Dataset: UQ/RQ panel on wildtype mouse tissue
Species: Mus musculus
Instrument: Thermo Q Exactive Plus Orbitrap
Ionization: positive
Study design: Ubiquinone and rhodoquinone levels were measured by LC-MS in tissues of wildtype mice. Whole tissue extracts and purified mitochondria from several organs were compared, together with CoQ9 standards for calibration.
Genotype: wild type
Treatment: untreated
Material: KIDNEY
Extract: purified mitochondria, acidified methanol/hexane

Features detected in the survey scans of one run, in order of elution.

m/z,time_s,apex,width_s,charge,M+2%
837.756,317,6.8e4,6,-,-
810.719,317,5.0e4,6,-,-
857.675,317,4.7e4,14,-,-
820.726,317,4.6e4,14,-,-
656.597,317,4.5e4,3,1,-
666.679,317,4.4e4,3,-,-
946.721,317,4.1e4,9,-,-
940.761,317,1.3e5,4,-,-
808.711,317,8.1e4,9,-,-
997.726,317,5.3e4,3,-,-
812.500,317,3.5e4,9,-,-
865.688,318,1.5e5,7,1,-
883.700,318,7.7e4,29,-,-
882.698,318,7.1e4,5,-,-
897.748,318,5.3e4,2,-,-
848.758,319,1.3e5,6,1,70
762.503,319,5.2e4,7,-,-
799.644,319,5.2e4,7,-,-
796.674,319,5.0e4,6,-,-
901.750,319,4.8e4,6,-,-
627.461,319,4.5e4,9,-,-
800.660,319,3.9e4,6,-,-
958.749,319,3.7e4,6,-,-
770.554,319,3.6e4,13,-,-
927.762,319,4.9e4,18,-,-
903.755,320,8.1e4,13,-,-
922.700,320,6.5e4,4,-,-
776.557,320,5.8e4,7,-,-
771.567,320,4.2e4,6,-,-
876.760,320,1.2e5,5,-,-
768.681,320,1.1e5,4,1,-
794.686,320,9.3e4,4,-,-
899.753,320,4.8e4,8,-,-
873.746,320,4.4e4,7,-,-
680.658,320,3.7e4,10,-,-
933.723,320,3.4e4,4,-,-
639.660,321,1.3e5,12,1,-
812.682,321,9.7e4,4,-,-
631.535,321,8.7e4,9,-,-
795.510,321,5.7e4,6,-,-
878.774,321,5.1e4,4,-,-
688.519,321,4.8e4,12,-,-
947.709,322,8.0e4,7,1,-
666.698,322,6.6e4,5,-,-
852.635,322,3.8e4,3,-,-
827.720,322,5.9e4,6,-,-
963.664,322,5.5e4,3,-,-
736.538,322,5.3e4,20,-,-
971.778,322,4.5e4,10,-,-
938.783,323,1.1e5,8,1,-
828.546,323,9.0e4,17,1,-
970.761,323,6.8e4,11,-,-
924.752,323,4.8e4,5,-,-
859.704,323,4.2e4,10,-,-
678.672,323,3.7e4,20,-,-
874.756,323,8.3e4,14,-,-
776.565,323,6.5e4,7,-,-
762.508,323,5.4e4,6,-,-
901.767,323,5.2e4,7,-,-
949.703,323,4.2e4,6,-,-
950.722,323,3.8e4,2,-,-
910.716,324,1.1e5,13,-,-
601.528,324,8.0e4,9,-,-
906.778,324,7.2e4,6,-,-
932.790,324,6.5e4,17,-,-
610.616,324,5.4e4,4,-,-
810.521,324,4.1e4,12,-,-
829.725,325,1.1e5,4,1,-
885.701,325,1.0e5,15,-,-
658.646,325,8.6e4,9,1,-
847.745,325,7.7e4,8,-,-
883.700,325,7.3e4,9,-,-
788.672,325,6.1e4,3,1,-
822.737,325,5.5e4,10,1,41
830.743,325,5.5e4,13,-,-
861.481,325,4.2e4,27,-,-
821.728,325,3.9e4,15,-,-
676.661,325,1.6e5,9,1,-
936.753,325,9.8e4,14,1,-
809.586,325,6.9e4,24,-,-
743.538,325,6.8e4,7,-,-
784.581,325,6.7e4,51,-,-
875.760,325,4.8e4,12,-,-
962.773,325,4.7e4,10,-,-
762.668,325,4.1e4,5,1,-
659.659,326,4.5e4,6,-,-
812.731,326,4.3e4,7,-,-
650.873,327,4.9e4,8,1,-
795.490,327,4.8e4,3,-,-
632.415,327,3.6e4,6,-,-
695.699,327,3.6e4,7,-,-
881.771,327,1.2e5,10,1,-
780.636,327,9.3e4,3,1,-
744.547,327,9.3e4,12,1,-
738.626,327,9.1e4,4,1,28
873.758,327,7.1e4,12,-,-
742.538,327,5.4e4,9,-,-
736.641,327,5.1e4,4,-,-
829.549,327,4.4e4,4,1,-
754.558,327,4.3e4,17,1,-
829.739,328,6.9e4,6,-,-
872.728,328,6.4e4,25,-,-
776.556,328,5.9e4,16,-,-
753.548,328,5.0e4,5,-,-
796.528,328,4.9e4,3,-,-
747.532,328,4.1e4,5,-,-
625.393,328,4.1e4,3,-,-
854.563,328,3.5e4,12,-,-
806.694,328,6.1e4,4,1,-
816.597,328,5.9e4,6,-,-
731.568,328,4.0e4,6,-,-
726.598,328,3.9e4,3,1,-
813.633,328,3.9e4,4,-,-
710.628,329,7.7e4,4,1,-
760.472,329,7.7e4,50,1,-
796.654,329,7.6e4,3,-,-
746.550,329,5.8e4,20,-,-
688.501,329,3.9e4,7,-,-
687.396,329,3.7e4,10,-,-
871.727,330,1.2e5,12,-,-
935.714,330,8.3e4,18,1,-
907.659,330,6.6e4,7,-,-
641.479,330,5.3e4,14,-,-
832.736,330,4.6e4,7,-,-
631.617,330,4.5e4,4,-,-
933.701,330,4.2e4,9,-,-
775.560,330,4.1e4,15,-,-
946.746,330,3.8e4,2,-,-
643.370,330,3.8e4,82,-,-
822.595,330,3.6e4,3,-,-
818.461,330,3.6e4,17,1,-
669.421,330,3.5e4,83,-,-
840.711,330,1.4e5,10,-,-
930.774,330,1.1e5,13,1,-
835.736,330,5.0e4,9,-,-
941.813,331,5.6e4,4,-,-
721.580,331,1.5e5,5,1,-
878.752,331,1.2e5,4,-,-
614.487,331,5.8e4,58,-,-
901.681,331,4.7e4,6,1,-
963.677,331,3.7e4,4,-,-
956.797,331,3.5e4,3,-,-
841.695,332,1.6e5,16,-,-
817.460,332,9.2e4,12,-,-
884.714,332,8.9e4,15,-,-
796.538,332,5.9e4,4,-,-
937.729,332,5.4e4,6,-,-
880.768,332,4.6e4,7,-,-
642.501,332,4.5e4,23,-,-
696.657,332,4.2e4,13,-,-
805.560,332,4.0e4,64,-,-
927.775,332,3.8e4,10,-,-
854.583,332,3.6e4,6,-,-
917.815,333,1.5e5,3,-,-
656.500,333,5.9e4,15,1,-
778.573,333,5.9e4,29,-,-
762.497,333,5.5e4,37,1,-
899.736,333,5.1e4,5,-,-
770.572,333,4.8e4,33,-,-
737.548,333,4.3e4,10,-,-
972.766,333,4.0e4,7,-,-
994.789,334,8.6e4,6,1,37
728.563,334,3.9e4,61,-,-
989.697,335,1.3e5,5,1,-
655.494,335,9.4e4,13,-,-
631.634,335,4.6e4,12,-,-
794.506,335,1.5e5,23,-,-
776.567,335,5.8e4,10,1,-
904.779,336,7.5e4,4,-,-
972.779,336,3.9e4,10,-,-
909.706,336,1.4e5,18,-,-
887.653,336,4.9e4,4,-,-
740.607,336,4.5e4,2,1,-
933.735,336,4.4e4,6,-,-
977.726,336,4.3e4,8,1,-
929.757,336,4.0e4,7,-,-
939.673,337,1.3e5,6,1,-
883.695,337,1.3e5,10,-,-
752.517,337,9.9e4,46,1,-
913.659,337,8.4e4,4,-,-
926.739,337,5.5e4,4,-,-
965.698,338,1.3e5,4,1,36
985.786,338,8.6e4,6,1,32
871.696,338,7.2e4,2,1,-
906.663,338,4.7e4,6,-,-
959.767,338,4.0e4,12,1,-
858.689,338,3.7e4,4,1,-
901.751,338,4.1e4,4,-,-
622.651,341,3.9e4,3,-,-
604.452,341,3.8e4,2,-,-
645.490,342,1.0e5,6,1,15
713.550,342,8.7e4,5,1,-
603.440,342,7.7e4,5,-,-
672.522,342,7.1e4,46,1,-
659.504,342,6.6e4,6,-,-
671.509,342,5.5e4,6,-,-
642.511,343,3.9e4,22,-,-
660.494,343,4.7e4,49,-,-
658.509,343,4.2e4,138,-,-
779.579,343,3.6e4,51,1,-
